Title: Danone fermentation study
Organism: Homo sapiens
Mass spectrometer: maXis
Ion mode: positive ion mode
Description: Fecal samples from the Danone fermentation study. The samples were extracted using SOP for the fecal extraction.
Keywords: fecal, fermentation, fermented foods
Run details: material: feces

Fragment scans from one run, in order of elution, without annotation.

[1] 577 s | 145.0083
strong (>30%): 121.9888
medium (5-30%): 131.9877 145.0098

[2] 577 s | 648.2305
strong (>30%): 337.1674 628.8807 629.2194 629.5521 648.2352
medium (5-30%): 81.0446 226.9940 243.9864 338.1605 629.8818 645.5798 646.5462
weak (<5%): 87.0626 135.0282 175.0678 351.3026 628.4285 629.8279 629.9890 630.2148

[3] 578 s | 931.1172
strong (>30%): 931.1210
medium (5-30%): 792.5939 908.1134 928.1430 928.6400 929.1628
weak (<5%): 87.0425 90.9753 117.0910 226.9522 362.9227 447.2921 563.3819 621.4213 622.4326 624.8488 649.4440 679.4628 735.4875 737.4929 793.5853 795.5422 853.5974 878.6071 901.5989 902.0971 907.6218 908.6301 912.6287 924.2576 924.8100 929.0665

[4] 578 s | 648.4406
strong (>30%): 337.1053 628.7596 629.0961 629.4314 648.4450
medium (5-30%): 158.9657 226.9486 628.0704 628.4224 628.9254 629.7762 630.1029 646.4253 646.9158
weak (<5%): 99.0793 184.8928 185.8904 203.8244 243.9384 252.8703 337.1483 543.6639 609.5570 619.7300 629.0344 629.3558 632.4990 645.3597 646.4856

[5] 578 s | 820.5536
strong (>30%): 820.5530
medium (5-30%): 226.9534 352.8990 768.5301 797.5513 798.0621 818.0759 818.5800
weak (<5%): 157.1246 158.9623 277.1035 295.8565 326.9088 336.7992 380.2638 429.2911 480.7740 488.8837 489.8778 515.8928 655.9833 659.7352 739.5168 751.2636 769.0314 770.7880 777.0331 785.5126 797.2576 799.0471 808.8624 816.5319 816.5808 817.6260 818.3457 818.4273

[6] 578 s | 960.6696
strong (>30%): 931.6469 932.1391 932.6517 960.6658
medium (5-30%): 226.9489 615.5817 792.5939 872.5876 907.6165 930.6185 931.1296 933.1550 958.6581
weak (<5%): 139.1472 158.9615 216.9227 331.2216 337.1042 338.1114 352.9048 362.9237 389.2428 513.0017 583.8842 793.5791 873.1198 900.6204 915.7017 922.9809 931.5461 950.6921 957.3102 958.1838 958.3359 958.9869

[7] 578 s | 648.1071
strong (>30%): 648.1072
medium (5-30%): 337.1019 628.7584 629.1017 629.4254 646.4454
weak (<5%): 158.9619 184.8841 226.9498 243.9399 247.8335 273.1649 285.8542 338.1127 362.9231 380.2474 445.2757 454.5082 603.4247 611.8809 628.0928 629.7662

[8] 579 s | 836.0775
strong (>30%): 226.9485 836.0755
medium (5-30%): 90.9755 158.9622 362.9198 430.9160 498.9001 566.8894
weak (<5%): 105.0539 150.0998 158.1298 200.9462 209.1002 216.8997 273.1852 294.9443 301.2138 325.2219 363.9274 389.2775 557.7817 572.4193 672.8058 724.7227 744.8336 752.9224 783.2031 783.5334 783.8622 788.1611 814.2192 814.5635 815.0738 824.2722 833.1005 833.6245

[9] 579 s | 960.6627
strong (>30%): 931.6370 932.1461 960.6638
medium (5-30%): 226.9488 930.6183 931.1289 932.6453 957.6550 958.1821 958.7093
weak (<5%): 147.0014 158.9655 216.9271 218.9175 243.9446 313.1988 313.9374 343.2056 352.8987 362.9296 492.2700 621.4229 624.8439 783.8704 792.6006 793.6111 794.5947 798.8663 930.9845 932.5181 933.1400 956.0824 957.9937 958.3404 958.6608 959.1531

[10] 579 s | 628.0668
strong (>30%): 117.0917 226.9509 267.1765 305.8779 380.2415 447.2979 505.3455 525.3517 621.4045
medium (5-30%): 90.9763 286.8525 294.9419 331.2103 448.2905 496.8326 545.3724 612.7308 621.4542 624.6176 625.4952

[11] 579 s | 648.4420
strong (>30%): 648.4432
medium (5-30%): 337.1018 628.7609 629.0938 629.4280
weak (<5%): 158.9629 186.1268 197.1121 226.9523 267.1782 286.8578 287.1938 305.8704 306.2065 338.1092 380.7391 410.7665 505.3465 607.7241 628.0801 628.4117 645.4296 646.1569 646.4354 646.6882 646.7852 646.9252

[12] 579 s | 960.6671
strong (>30%): 960.6618
medium (5-30%): 216.9229 226.9529 930.6200 931.1210 931.6326 932.1462 932.6429 957.6620 958.1783
weak (<5%): 158.9660 284.8089 337.1017 389.2532 564.3860 661.2391 737.5027 792.6083 793.6071 795.5671 828.7270 834.7374 853.5833 893.1420 906.8796 908.5989 931.5060 933.1349 946.7700 957.1707 957.9972 958.3368 958.6477 958.7004 959.0125 959.1385
